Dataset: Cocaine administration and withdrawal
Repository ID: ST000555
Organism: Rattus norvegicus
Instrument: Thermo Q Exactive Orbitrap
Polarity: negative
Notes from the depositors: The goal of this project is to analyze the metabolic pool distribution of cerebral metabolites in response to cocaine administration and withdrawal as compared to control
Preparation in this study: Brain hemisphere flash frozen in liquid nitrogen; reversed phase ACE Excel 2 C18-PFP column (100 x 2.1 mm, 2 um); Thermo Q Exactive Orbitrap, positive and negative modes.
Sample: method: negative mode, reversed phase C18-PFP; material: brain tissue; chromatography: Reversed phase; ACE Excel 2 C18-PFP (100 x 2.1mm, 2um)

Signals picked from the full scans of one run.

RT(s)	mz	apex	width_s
360	671.5	7.3e3	4
360	257.3	6.6e3	17
360	532.6	6.2e3	2
360	956.8	2.7e4	4
360	798.7	2.1e4	5
360	898.8	2.0e4	5
360	556.5	1.9e4	3
360	448.5	1.8e4	12
360	668.6	1.7e4	3
360	954.4	1.6e4	4
360	907.2	1.6e4	2
360	675.9	1.4e4	2
360	395.4	1.3e4	7
360	685.8	1.2e4	7
360	452.4	1.1e4	4
360	680.6	1.1e4	12
360	493.7	9.8e3	4
360	591.7	8.5e3	2
360	567.2	8.4e3	3
360	474.5	7.6e3	3
360	715.5	6.8e3	2
360	495.4	6.6e3	3
360	587.5	6.2e3	3
360	466.7	6.1e3	3
360	277.3	5.4e3	7
360	395.9	3.5e4	3
360	519.5	1.8e4	8
360	909.3	1.5e4	13
360	742.6	1.1e4	4
360	704.6	8.3e3	4
360	415.2	7.8e3	10
360	969.3	7.2e3	2
360	746.4	7.1e3	8
360	800.4	7.0e3	4
360	797.8	6.4e3	3
360	721.7	6.3e3	7
361	691.4	1.8e4	11
361	373.2	1.7e4	8
361	945.7	1.6e4	2
361	756.7	1.6e4	6
